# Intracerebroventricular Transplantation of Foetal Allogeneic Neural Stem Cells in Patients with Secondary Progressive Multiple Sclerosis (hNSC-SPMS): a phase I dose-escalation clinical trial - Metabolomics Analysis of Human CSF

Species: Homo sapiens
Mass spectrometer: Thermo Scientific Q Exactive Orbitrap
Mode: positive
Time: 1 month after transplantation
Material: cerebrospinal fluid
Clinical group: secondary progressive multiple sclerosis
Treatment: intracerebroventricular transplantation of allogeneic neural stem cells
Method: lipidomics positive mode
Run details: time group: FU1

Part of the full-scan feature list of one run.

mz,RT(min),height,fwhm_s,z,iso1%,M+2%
344.9845,0.18,1.5e5,6,-,-,-
674.7084,0.20,3.1e5,7,-,-,-
241.1546,0.20,2.6e5,7,-,-,-
239.1489,0.20,2.5e5,7,-,-,-
195.1228,0.20,2.3e5,7,-,-,-
338.9206,0.20,2.1e5,7,-,-,-
332.9231,0.20,1.5e5,7,-,-,-
424.8208,0.22,2.7e5,9,-,-,-
294.8164,0.22,2.7e5,10,-,-,-
502.7468,0.22,2.5e5,9,-,-,-
380.8133,0.22,2.2e5,10,-,-,-
460.8196,0.22,2.2e5,9,-,-,-
506.8252,0.22,2.0e5,12,-,-,-
484.8640,0.22,1.9e5,11,-,-,-
482.8671,0.22,1.8e5,11,-,-,-
149.0185,0.22,1.8e5,15,-,-,-
582.7523,0.22,1.5e5,10,-,-,-
434.8035,0.24,2.3e5,6,-,-,-
560.7052,0.24,1.9e5,6,-,-,-
420.7435,0.24,1.5e5,10,-,-,-
248.9988,0.26,3.0e5,9,-,-,-
472.6861,0.26,2.6e5,6,-,-,-
214.8360,0.26,1.8e5,7,-,-,-
450.8373,0.26,1.6e5,7,-,-,-
622.7414,0.28,3.0e5,7,-,-,-
712.6169,0.28,3.0e5,7,-,-,-
816.6670,0.28,3.0e5,6,-,-,-
564.7826,0.28,2.7e5,7,-,-,-
738.6587,0.28,2.6e5,7,-,-,-
680.7003,0.28,2.4e5,7,-,-,-
164.0294,0.28,2.4e5,12,-,-,-
276.9617,0.28,2.4e5,9,-,-,-
412.7562,0.28,2.2e5,6,-,-,-
762.7031,0.28,2.2e5,6,-,-,-
922.7145,0.28,2.1e5,7,-,-,-
862.7587,0.28,1.8e5,7,-,-,-
474.8820,0.28,1.7e5,7,-,-,-
516.8072,0.28,1.6e5,7,-,-,-
176.0658,0.30,3.0e5,12,-,-,-
331.0026,0.30,2.9e5,20,-,-,-
832.8386,0.30,2.8e5,9,-,-,-
154.0587,0.30,2.6e5,10,-,-,-
866.7534,0.30,2.6e5,7,-,-,-
774.8805,0.30,2.6e5,10,-,-,-
910.8482,0.30,2.4e5,9,-,-,-
890.7979,0.30,2.3e5,7,-,-,-
584.7498,0.30,2.3e5,10,-,-,-
518.8040,0.30,2.3e5,7,-,-,-
948.7563,0.30,2.2e5,6,-,-,-
946.7597,0.30,2.2e5,7,-,-,-
438.9709,0.30,2.1e5,9,-,-,-
540.8513,0.30,2.0e5,10,-,-,-
542.8485,0.30,2.0e5,10,-,-,-
600.8067,0.30,1.9e5,9,-,-,-
393.2094,0.30,1.9e5,9,-,-,-
458.8225,0.30,1.8e5,7,-,-,-
576.7624,0.30,1.7e5,6,-,-,-
277.1048,0.30,1.7e5,11,-,-,-
413.0053,0.30,1.6e5,12,-,-,-
165.0135,0.30,1.4e5,11,-,-,-
934.8918,0.32,2.9e5,9,-,-,-
262.8992,0.32,2.9e5,12,-,-,-
608.7943,0.32,2.8e5,11,-,-,-
210.0502,0.32,2.8e5,12,-,-,-
273.0433,0.32,2.7e5,6,-,-,-
444.7881,0.32,2.7e5,11,-,-,-
400.8896,0.32,2.6e5,11,-,-,-
690.7976,0.32,2.6e5,5,-,-,-
688.8003,0.32,2.5e5,9,-,-,-
634.9189,0.32,2.4e5,9,-,-,-
772.8021,0.32,2.3e5,9,-,-,-
646.8971,0.32,2.3e5,9,-,-,-
402.8868,0.32,2.2e5,10,-,-,-
666.7530,0.32,2.1e5,9,-,-,-
312.9881,0.32,2.0e5,11,-,-,-
482.9132,0.32,1.9e5,9,-,-,-
207.0144,0.32,1.9e5,9,-,-,-
624.8510,0.32,1.9e5,7,-,-,-
748.7565,0.32,1.9e5,7,-,-,-
622.8538,0.32,1.9e5,7,-,-,-
520.9741,0.32,1.9e5,10,-,-,-
328.0354,0.32,1.8e5,5,-,-,-
506.9118,0.32,1.8e5,5,-,-,-
566.8930,0.32,1.8e5,9,-,-,-
528.7885,0.32,1.8e5,9,-,-,-
495.0080,0.32,1.4e5,10,-,-,-
172.1331,0.32,1.4e5,57,-,-,-
487.1093,0.34,3.0e5,21,-,-,-
328.8707,0.34,3.0e5,14,-,-,-
344.9022,0.34,3.0e5,12,-,-,-
633.1497,0.34,3.0e5,20,-,-,-
924.9408,0.34,2.8e5,5,-,-,-
606.7969,0.34,2.6e5,10,-,-,-
389.0406,0.34,2.5e5,10,-,-,-
508.9346,0.34,2.5e5,5,-,-,-
426.9307,0.34,2.2e5,11,-,-,-
554.9998,0.34,2.1e5,5,-,-,-
386.8292,0.34,2.1e5,11,-,-,-
342.9310,0.34,2.0e5,10,-,-,-
530.9565,0.34,1.8e5,4,-,-,-
286.9432,0.34,1.5e5,5,-,-,-
368.9463,0.36,3.1e5,12,-,-,-
472.9397,0.36,2.9e5,5,-,-,-
694.9846,0.36,2.9e5,5,-,-,-
723.0393,0.36,2.9e5,7,-,-,-
231.6640,0.36,2.9e5,11,-,-,-
500.9918,0.36,2.8e5,7,-,-,-
554.9168,0.36,2.7e5,4,-,-,-
228.0217,0.36,2.6e5,6,-,-,-
530.8982,0.36,2.6e5,4,-,-,-
702.8917,0.36,2.3e5,5,-,-,-
554.9429,0.36,2.3e5,6,-,-,-
418.9886,0.36,2.2e5,6,-,-,-
582.9946,0.36,2.2e5,6,-,-,-
286.8599,0.36,2.2e5,5,-,-,-
634.1502,0.36,2.1e5,20,-,-,-
530.8728,0.36,2.0e5,5,-,-,-
784.8961,0.36,1.9e5,5,-,-,-
395.0276,0.36,1.9e5,7,-,-,-
612.9007,0.36,1.8e5,4,-,-,-
636.9451,0.36,1.8e5,5,-,-,-
184.9773,0.36,1.6e5,5,-,-,-
434.8350,0.36,1.5e5,5,-,-,-
805.0415,0.36,1.5e5,8,-,-,-
644.9325,0.38,2.9e5,6,-,-,-
578.9608,0.38,2.5e5,5,-,-,-
432.8381,0.38,2.2e5,5,-,-,-
726.9352,0.38,2.0e5,6,-,-,-
562.1288,0.38,1.1e5,6,-,-,-
341.0335,0.40,2.1e5,5,-,-,-
399.1776,0.40,1.8e5,9,-,-,-
441.2243,0.40,1.8e5,10,-,-,-
286.9963,0.40,1.7e5,20,-,-,-
287.0170,0.40,1.7e5,5,-,-,-
352.9681,0.40,1.3e5,22,-,-,-
423.2136,0.40,1.3e5,7,-,-,-
236.1618,0.40,1.3e5,8,-,-,-
236.9981,0.40,9.8e4,6,-,-,-
489.2244,0.40,8.6e4,8,-,-,-
386.9656,0.40,8.4e4,6,-,-,-
200.0738,0.42,1.6e5,5,-,-,-
334.2350,0.42,1.4e5,6,-,-,-
204.9933,0.42,8.7e4,19,-,-,-
307.0764,0.42,8.5e4,5,-,-,-
397.1408,0.42,8.2e4,6,-,-,-
291.1928,0.42,8.1e4,8,-,-,-
379.1306,0.42,7.4e4,13,-,-,-
345.9883,0.42,5.2e4,20,-,-,-
501.0862,0.45,3.0e5,21,1,36,32
298.1778,0.45,2.3e5,5,-,-,-
650.1241,0.45,7.5e4,9,-,-,-
332.2197,0.45,4.6e4,13,-,-,-
350.2301,0.45,4.4e4,10,-,-,-
297.0065,0.45,4.3e4,9,-,-,-
228.1957,0.47,2.9e5,8,-,-,-
163.0753,0.47,9.5e4,6,-,-,-
180.9783,0.47,6.1e4,64,-,-,-
762.9824,0.47,5.9e4,9,-,-,-
168.1016,0.47,4.4e4,8,-,-,-
211.1692,0.47,3.4e4,14,-,-,-
575.0156,0.49,2.8e5,18,1,32,-
426.9870,0.49,2.1e5,24,-,-,-
657.0184,0.49,1.8e5,15,1,33,18
590.9927,0.49,1.7e5,13,-,-,-
739.0207,0.49,1.5e5,10,1,28,-
295.1174,0.49,1.2e5,5,-,-,-
135.0803,0.49,1.1e5,5,-,-,-
672.9951,0.49,9.4e4,10,-,-,-
598.9768,0.49,8.7e4,14,-,-,-
821.0238,0.49,8.6e4,9,-,-,-
488.3001,0.49,8.5e4,5,-,-,-
529.2911,0.49,7.7e4,6,-,-,-
516.9736,0.49,7.4e4,17,-,-,-
288.0300,0.49,6.6e4,13,-,-,-
680.9790,0.49,6.2e4,14,-,-,-
754.9977,0.49,5.7e4,11,-,-,-
147.1127,0.49,5.7e4,14,-,-,-
490.2800,0.49,5.4e4,6,-,-,-
504.2955,0.49,5.1e4,6,-,-,-
903.0266,0.49,4.4e4,6,-,-,-
272.0172,0.49,3.8e4,8,-,-,-
550.9721,0.49,3.5e4,10,-,-,-
363.9547,0.51,8.5e4,32,-,-,-
222.0050,0.51,8.5e4,47,-,-,-
617.0047,0.51,5.9e4,9,-,-,-
360.9580,0.51,5.2e4,28,-,-,-
183.0115,0.51,5.2e4,42,-,-,-
614.9535,0.51,4.8e4,11,-,-,-
295.1893,0.51,4.5e4,6,-,-,-
304.0080,0.51,4.1e4,35,-,-,-
466.9803,0.51,3.0e4,14,-,-,-
508.9901,0.53,2.3e5,22,1,15,-
206.0274,0.53,1.4e5,45,-,-,-
370.9952,0.53,5.6e4,26,-,-,-
409.2560,0.53,5.2e4,18,-,-,-
353.0696,0.55,1.3e5,8,-,-,-
241.1408,0.55,9.7e4,8,-,-,-
192.1382,0.55,6.7e4,8,-,-,-
535.0015,0.55,5.3e4,18,-,-,-
262.1775,0.55,5.2e4,10,-,-,-
237.1848,0.55,2.6e4,31,-,-,-
228.2685,0.57,8.2e4,8,-,-,-
362.9568,0.57,4.8e4,39,-,-,-
198.9889,0.57,4.4e4,47,-,-,-
154.0837,0.57,3.7e4,18,-,-,-
348.2144,0.57,3.2e4,5,-,-,-
169.0346,0.57,2.3e4,8,-,-,-
384.9764,0.57,2.2e4,6,-,-,-
225.1483,0.59,7.5e4,8,-,-,-
241.0358,0.59,7.2e4,66,-,-,-
140.0681,0.59,3.1e4,9,-,-,-
521.1839,0.59,2.4e4,13,-,-,-
355.0279,0.62,1.5e5,8,-,-,-
288.9919,0.62,1.4e5,32,-,-,-
415.1510,0.62,5.3e4,6,-,-,-
457.1984,0.62,4.0e4,18,-,-,-
513.0064,0.62,3.8e4,31,-,-,-
445.9576,0.62,2.9e4,12,-,-,-
225.0715,0.62,2.8e4,10,-,-,-
442.2278,0.62,2.3e4,5,-,-,-
299.1572,0.62,2.3e4,8,-,-,-
429.0468,0.64,2.4e5,6,1,29,22
158.1539,0.64,3.6e4,6,-,-,-
345.0464,0.66,1.8e5,8,1,26,22
279.0299,0.66,1.1e5,8,-,-,-
339.0423,0.66,1.0e5,6,-,-,-
327.0077,0.66,6.6e4,6,-,-,-
367.0284,0.66,6.3e4,8,-,-,-
367.0409,0.66,6.0e4,8,-,-,-
301.0117,0.66,5.4e4,6,-,-,-
287.0345,0.66,4.9e4,9,-,-,-
348.9898,0.66,4.9e4,8,-,-,-
361.0239,0.66,4.6e4,6,-,-,-
350.9873,0.66,4.4e4,5,-,-,-
407.1012,0.66,4.0e4,5,-,-,-
276.1935,0.66,4.0e4,8,-,-,-
391.0909,0.66,3.5e4,9,-,-,-
367.2452,0.66,3.0e4,9,-,-,-
350.2088,0.66,2.9e4,8,-,-,-
487.2794,0.66,2.6e4,8,-,-,-
336.2506,0.66,2.0e4,9,-,-,-
345.0588,0.68,5.8e4,9,-,-,-
385.1191,0.68,4.4e4,5,-,-,-
369.2618,0.68,3.4e4,8,-,-,-
553.0207,0.68,2.6e4,27,-,-,-
221.1172,0.70,5.3e4,9,-,-,-
471.0183,0.70,4.9e4,37,-,-,-
171.1128,0.70,2.9e4,36,-,-,-
209.1535,0.72,4.5e4,8,-,-,-
368.9992,0.72,2.2e4,12,-,-,-
229.0188,0.74,1.6e5,8,-,-,-
166.0515,0.74,1.2e5,77,-,-,-
375.0301,0.74,1.0e5,5,-,-,-
288.0781,0.74,7.6e4,6,-,-,-
268.0886,0.74,7.6e4,6,-,-,-
413.0602,0.74,5.8e4,5,-,-,-
191.0002,0.74,5.4e4,8,-,-,-
441.0468,0.74,5.2e4,6,-,-,-
494.1727,0.74,3.7e4,39,-,-,-
483.1538,0.74,2.8e4,35,-,-,-
570.1884,0.74,2.0e4,21,-,-,-
282.0496,0.77,3.1e5,8,-,-,-
359.0561,0.77,2.9e5,5,1,22,-
266.0691,0.77,2.8e5,8,-,-,-
333.1184,0.77,2.7e5,6,-,-,-
271.0480,0.77,2.6e5,8,-,-,-
285.1173,0.77,2.6e5,8,-,-,-
331.1055,0.77,2.6e5,8,-,-,-
228.0210,0.77,2.5e5,8,-,-,-
338.1082,0.77,2.3e5,6,-,-,-
397.0829,0.77,1.9e5,6,1,42,-
334.1155,0.77,1.8e5,6,-,-,-
249.0573,0.77,1.7e5,8,-,-,-
265.0894,0.77,1.7e5,8,-,-,-
266.0867,0.77,1.6e5,8,-,-,-
250.0554,0.77,1.5e5,6,-,-,-
286.0989,0.77,1.4e5,6,-,-,-
359.1186,0.77,1.3e5,8,-,-,-
230.0004,0.77,1.2e5,8,-,-,-
251.0366,0.77,1.2e5,8,-,-,-
137.7193,0.77,1.2e5,5,-,-,-
287.0965,0.77,1.1e5,8,-,-,-
209.0113,0.77,1.0e5,6,-,-,-
252.0347,0.77,9.6e4,8,-,-,-
343.0883,0.77,9.4e4,8,-,-,-
302.0570,0.77,9.4e4,6,-,-,-
230.9981,0.77,9.2e4,5,-,-,-
253.0161,0.77,7.9e4,5,-,-,-
210.9905,0.77,7.6e4,6,-,-,-
230.9806,0.77,7.2e4,8,-,-,-
268.9784,0.77,7.0e4,5,-,-,-
419.0649,0.77,6.7e4,6,-,-,-
357.1390,0.77,6.4e4,6,-,-,-
208.0312,0.77,6.2e4,9,-,-,-
241.0741,0.77,6.0e4,17,-,-,-
270.0678,0.77,5.9e4,10,-,-,-
289.0759,0.77,5.6e4,9,-,-,-
254.0138,0.77,5.6e4,6,-,-,-
284.0292,0.77,5.4e4,8,-,-,-
308.1164,0.77,5.3e4,6,-,-,-
192.9796,0.77,5.1e4,9,-,-,-
253.9963,0.77,5.1e4,8,-,-,-
419.0772,0.77,4.6e4,6,-,-,-
179.8771,0.77,4.4e4,6,-,-,-
290.0583,0.77,4.3e4,5,-,-,-
291.0557,0.77,3.9e4,5,-,-,-
307.0625,0.77,3.5e4,28,-,-,-
333.0847,0.77,3.4e4,8,-,-,-
144.1019,0.77,3.0e4,35,-,-,-
568.9988,0.77,2.7e4,24,-,-,-
220.9710,0.77,2.5e4,24,-,-,-
439.1993,0.79,3.0e5,8,-,-,-
846.4404,0.79,2.1e5,4,1,50,-
397.2007,0.79,2.0e5,8,1,24,-
295.1173,0.79,2.0e5,6,1,13,-
135.0803,0.79,1.6e5,8,-,-,-
519.1964,0.79,1.5e5,6,-,-,-
488.2999,0.79,1.4e5,8,1,27,-
206.0774,0.79,1.1e5,56,-,-,-
504.2956,0.79,1.1e5,9,1,34,-
529.2908,0.79,1.0e5,8,-,-,-
516.3317,0.79,9.1e4,8,-,-,-
187.1440,0.79,4.9e4,44,-,-,-
515.2748,0.79,3.7e4,8,-,-,-
143.0357,0.79,3.0e4,28,-,-,-
313.2737,0.79,2.7e4,32,-,-,-
611.1661,0.79,2.4e4,25,-,-,-
214.1438,0.79,2.1e4,26,-,-,-
446.2531,0.81,2.8e5,8,1,26,-
490.2797,0.81,9.0e4,8,-,-,-
166.0544,0.81,5.0e4,60,-,-,-
279.1221,0.81,2.9e4,5,-,-,-
543.3064,0.81,2.5e4,5,-,-,-
389.0152,0.83,8.8e4,37,1,40,29
455.2531,0.83,8.4e4,5,-,-,-
431.0039,0.83,5.7e4,39,-,-,-
243.1189,0.83,4.4e4,56,-,-,-
508.1886,0.83,3.2e4,36,-,-,-
280.9541,0.83,3.2e4,35,-,-,-
596.2232,0.83,2.9e4,17,-,-,-
246.1436,0.83,2.3e4,23,-,-,-
154.0837,0.85,2.2e4,17,-,-,-
183.0614,0.87,1.3e5,78,-,-,-
211.1439,0.87,4.5e4,64,-,-,-
183.0979,0.87,4.2e4,57,-,-,-
225.0716,0.87,3.5e4,21,-,-,-
148.1331,0.87,2.7e4,34,-,-,-
349.0005,0.89,7.3e4,51,1,36,-
486.9952,0.89,4.2e4,37,-,-,-
203.0932,0.89,2.8e4,28,-,-,-
249.1849,0.89,2.5e4,7,-,-,-
208.1333,0.89,2.2e4,12,-,-,-
263.9850,0.89,1.9e4,13,-,-,-
353.0694,0.91,6.5e4,12,-,-,-
185.0592,0.91,1.8e4,17,-,-,-
432.0054,0.91,1.8e4,10,-,-,-
200.2009,0.94,4.5e4,7,-,-,-
363.1563,0.94,2.5e4,17,-,-,-
173.0784,0.94,2.3e4,17,-,-,-
199.0390,0.96,4.9e4,60,-,-,-
179.0763,0.96,4.2e4,39,-,-,-
397.1413,0.96,2.5e4,16,-,-,-
200.1132,0.96,2.0e4,16,-,-,-
188.1758,0.96,1.6e4,10,-,-,-
301.1410,0.98,1.6e5,8,-,-,-
228.2686,0.98,1.2e5,9,-,-,-
486.0949,0.98,8.5e4,7,-,-,-
318.2404,0.98,7.4e4,20,-,-,-
404.9929,0.98,5.5e4,60,-,-,-
209.0810,0.98,4.2e4,14,-,-,-
160.0454,0.98,4.2e4,37,-,-,-
218.1066,0.98,3.3e4,41,-,-,-
354.3114,0.98,3.0e4,12,-,-,-
242.1235,0.98,2.5e4,19,-,-,-
505.1986,0.98,1.8e4,7,-,-,-
379.1306,1.00,3.0e4,16,-,-,-
364.0163,1.00,2.2e4,18,-,-,-
381.1669,1.00,2.0e4,10,-,-,-
420.9698,1.00,1.8e4,10,-,-,-
367.2454,1.02,3.0e4,18,-,-,-
139.1229,1.02,2.6e4,34,-,-,-
489.2243,1.02,2.4e4,19,-,-,-
413.0729,1.04,2.2e5,12,1,29,20
429.0471,1.04,6.2e4,8,-,-,-
391.0909,1.04,5.5e4,8,-,-,-
558.1712,1.04,4.0e4,64,-,-,-
206.1750,1.04,3.2e4,39,-,-,-
218.1751,1.04,3.0e4,37,-,-,-
329.2684,1.04,2.8e4,12,-,-,-
364.9787,1.04,2.3e4,17,-,-,-
188.1281,1.04,1.9e4,14,-,-,-
190.1437,1.04,1.6e4,13,-,-,-
142.0349,1.07,1.7e5,65,-,-,-
244.1030,1.07,1.2e5,65,-,-,-
348.0389,1.07,3.4e4,27,-,-,-
328.0905,1.07,3.0e4,26,-,-,-
144.0325,1.07,2.6e4,36,-,-,-
223.1439,1.07,2.5e4,19,-,-,-
390.2977,1.07,2.4e4,13,-,-,-
130.1591,1.07,2.0e4,18,-,-,-
